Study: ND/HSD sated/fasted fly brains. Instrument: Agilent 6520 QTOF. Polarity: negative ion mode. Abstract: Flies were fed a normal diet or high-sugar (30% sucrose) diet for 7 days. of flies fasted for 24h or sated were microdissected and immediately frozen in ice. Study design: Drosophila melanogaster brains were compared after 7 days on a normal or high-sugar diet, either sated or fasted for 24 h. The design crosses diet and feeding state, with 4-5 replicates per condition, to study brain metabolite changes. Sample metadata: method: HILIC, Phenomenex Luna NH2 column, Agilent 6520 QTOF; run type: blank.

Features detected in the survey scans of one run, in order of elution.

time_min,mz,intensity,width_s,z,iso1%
0.16,1036.067,7.2e2,12,-,-
0.22,261.060,5.5e2,8,-,-
0.24,186.975,8.7e2,10,-,-
0.26,121.030,6.1e2,20,-,-
0.26,271.082,5.4e2,9,-,-
0.27,235.181,6.8e2,51,-,-
0.29,270.879,1.1e3,13,-,-
0.29,233.923,1.1e3,50,-,-
0.37,176.927,6.1e2,10,-,-
0.39,225.079,6.0e2,6,-,-
0.39,176.981,6.0e2,13,-,-
0.41,214.914,7.2e2,5,-,-
0.41,227.203,6.4e2,11,-,-
0.42,318.888,7.3e2,58,-,-
0.42,174.058,5.9e2,5,-,-
0.44,212.912,7.6e2,20,-,-
0.44,274.879,6.7e2,20,-,-
0.44,137.934,5.6e2,9,-,-
0.46,194.903,7.3e2,13,-,-
0.47,807.990,7.5e2,76,-,-
0.47,150.935,5.6e2,7,-,-
0.49,310.899,9.4e2,13,-,-
0.49,212.916,5.5e2,8,-,-
0.51,395.872,7.7e2,11,-,-
0.51,476.843,7.1e2,6,-,-
0.51,325.023,6.4e2,9,-,-
0.51,412.825,6.2e2,32,-,-
0.52,352.857,9.5e2,30,-,-
0.52,115.078,7.6e2,18,-,-
0.52,1010.025,6.4e2,29,-,-
0.56,257.921,7.2e2,9,-,-
0.56,994.031,6.6e2,28,-,-
0.57,475.843,9.5e2,37,-,-
0.59,414.872,9.3e2,13,-,-
0.59,358.880,7.4e2,34,-,-
0.59,138.940,7.1e2,24,-,-
0.64,199.170,7.9e2,43,-,-
0.66,397.865,1.1e3,64,-,-
0.67,257.925,6.1e2,14,-,-
0.67,312.987,5.7e2,53,-,-
0.69,209.068,8.1e2,53,-,-
0.69,476.836,5.9e2,22,-,-
0.71,177.040,9.9e2,35,-,-
0.72,194.902,9.4e2,12,-,-
0.74,440.876,6.3e2,13,-,-
0.74,380.906,5.8e2,14,-,-
0.74,214.912,5.6e2,13,-,-
0.79,253.021,8.1e2,23,-,-
0.81,398.863,6.3e2,17,-,-
0.81,261.056,5.6e2,7,-,-
0.82,293.890,5.5e2,33,-,-
0.84,338.896,1.0e3,57,-,-
0.87,1176.234,5.7e2,27,-,-
0.89,605.996,6.6e2,14,-,-
0.89,254.902,5.5e2,8,-,-
0.91,121.029,6.4e2,13,-,-
0.91,370.866,6.3e2,7,-,-
0.91,261.060,6.2e2,4,-,-
0.92,257.921,7.1e2,13,-,-
0.92,358.878,7.1e2,8,-,-
0.96,259.918,6.1e2,9,-,-
0.97,325.023,7.5e2,8,-,-
0.97,261.057,7.4e2,16,-,-
0.97,227.200,6.2e2,11,-,-
0.97,855.977,5.7e2,46,-,-
1.01,114.926,5.9e2,74,-,-
1.02,176.928,6.4e2,13,-,-
1.02,706.987,6.3e2,17,-,-
1.02,881.037,5.8e2,8,-,-
1.04,259.923,7.0e2,15,-,-
1.04,358.883,6.0e2,12,-,-
1.06,352.851,7.2e2,9,-,-
1.06,227.203,6.1e2,12,-,-
1.07,310.900,9.7e2,49,-,-
1.07,330.982,5.9e2,15,-,-
1.09,440.876,5.9e2,14,-,-
1.09,534.810,5.9e2,41,-,-
1.11,194.935,1.2e3,10,-,-
1.14,414.876,7.9e2,5,-,-
1.14,214.911,7.4e2,17,-,-
1.14,199.173,5.8e2,5,-,-
1.16,120.040,1.0e3,19,-,-
1.16,138.940,7.0e2,17,-,-
1.16,225.076,6.2e2,25,-,-
1.17,476.838,5.8e2,29,-,-
1.17,259.918,5.5e2,31,-,-
1.19,330.919,5.7e2,7,-,-
1.22,253.019,9.6e2,21,-,-
1.22,1031.989,6.5e2,6,-,-
1.24,414.869,6.8e2,29,-,-
1.24,176.927,6.3e2,10,-,-
1.26,476.835,6.5e2,10,-,-
1.27,271.082,6.6e2,51,-,-
1.27,257.925,6.2e2,30,-,-
1.27,209.932,5.6e2,17,-,-
1.29,707.000,6.4e2,8,-,-
1.29,225.079,5.5e2,8,-,-
1.31,440.871,6.6e2,20,-,-
1.37,120.037,9.0e2,10,-,-
1.37,176.980,8.8e2,25,-,-
1.39,395.864,7.0e2,9,-,-
1.39,397.861,6.5e2,14,-,-
1.39,398.865,6.3e2,23,-,-
1.39,380.904,5.9e2,20,-,-
1.41,233.925,8.9e2,7,-,-
1.46,312.906,1.1e3,14,-,-
1.49,335.902,1.2e3,19,-,-
1.49,417.073,9.6e2,28,-,-
1.49,233.922,9.3e2,11,-,-
1.49,356.994,7.2e2,44,-,-
1.49,358.879,6.6e2,44,-,-
1.49,150.937,6.0e2,15,-,-
1.49,129.091,5.9e2,39,-,-
1.52,310.903,1.0e3,5,-,-
1.52,380.898,6.0e2,12,-,-
1.54,257.923,6.1e2,8,-,-
1.54,241.215,5.4e2,17,-,-
1.56,177.042,1.0e3,18,-,-
1.56,1016.990,6.3e2,26,-,-
1.56,314.904,6.0e2,6,-,-
1.56,908.053,5.4e2,25,-,-
1.57,275.108,5.5e2,6,-,-
1.59,606.000,5.9e2,30,-,-
1.62,171.137,1.3e3,20,-,-
1.62,285.046,1.0e3,31,-,-
1.67,205.161,7.2e2,14,-,-
1.67,727.266,5.6e2,11,-,-
1.69,223.028,7.2e2,8,-,-
1.69,711.290,5.8e2,12,-,-
1.71,313.072,6.9e2,6,-,-
1.72,348.324,6.7e2,6,-,-
1.72,410.326,6.4e2,12,-,-
1.74,112.984,6.7e2,15,-,-
1.76,285.049,8.4e2,8,-,-
1.76,382.299,6.4e2,6,-,-
1.77,227.200,7.5e2,14,-,-
1.81,352.857,7.4e2,15,-,-
1.81,275.106,6.6e2,27,-,-
1.82,364.889,1.0e3,13,-,-
1.82,339.033,8.2e2,14,-,-
1.82,293.893,6.3e2,9,-,-
1.82,254.904,5.6e2,7,-,-
1.84,176.930,8.0e2,22,-,-
1.84,366.890,6.3e2,6,-,-
1.86,177.039,1.1e3,26,-,-
1.86,286.105,6.2e2,8,-,-
1.87,121.030,1.0e3,18,-,-
1.87,258.923,9.8e2,12,-,-
1.87,138.942,9.5e2,18,-,-
1.87,327.017,6.2e2,14,-,-
1.89,621.314,9.0e2,8,-,-
1.89,176.927,7.8e2,10,-,-
1.91,253.022,1.1e3,12,-,-
1.92,234.924,1.1e3,12,-,-
1.92,214.916,7.7e2,8,-,-
1.94,165.021,8.7e2,11,-,-
1.94,176.982,8.0e2,28,-,-
1.96,177.043,1.0e3,14,-,-
1.96,261.056,5.7e2,12,-,-
1.97,155.947,1.2e3,23,-,-
1.97,192.902,8.5e2,29,-,-
1.97,122.967,6.4e2,28,-,-
1.99,621.320,9.6e2,26,-,-
1.99,134.973,8.1e2,36,-,-
1.99,234.920,7.6e2,7,-,-
2.01,586.339,8.1e2,7,-,-
2.07,248.969,1.1e3,11,-,-
2.07,398.331,6.7e2,11,-,-
2.09,283.263,9.4e2,7,-,-
2.09,405.313,6.7e2,26,-,-
2.09,400.312,6.5e2,16,-,-
2.09,881.027,6.5e2,27,-,-
2.09,351.313,6.3e2,7,-,-
2.11,586.345,9.9e2,19,-,-
2.11,599.528,6.5e2,22,-,-
2.14,348.323,9.6e2,31,-,-
2.14,233.044,8.8e2,8,-,-
2.14,563.549,6.3e2,14,-,-
2.16,429.343,6.7e2,19,-,-
2.16,413.344,5.5e2,10,-,-
2.17,270.883,9.1e2,7,-,-
2.17,253.092,8.7e2,20,-,-
2.21,310.310,9.5e2,9,-,-
2.21,176.927,7.2e2,18,-,-
2.21,374.298,6.9e2,16,-,-
2.21,335.314,6.0e2,22,-,-
2.22,364.285,7.1e2,18,-,-
2.22,94.981,5.4e2,40,-,-
2.24,365.360,6.4e2,17,-,-
2.26,286.914,1.0e3,8,-,-
2.27,208.068,6.5e2,11,-,-
2.27,256.235,5.9e2,14,-,-
2.31,351.314,5.7e2,6,-,-
2.31,129.091,5.4e2,11,-,-
2.32,248.971,8.6e2,10,-,-
2.32,176.981,5.6e2,13,-,-
2.34,310.308,7.7e2,11,-,-
2.36,199.171,9.4e2,13,-,-
2.37,141.017,9.2e2,14,-,-
2.41,227.202,8.6e2,22,-,-
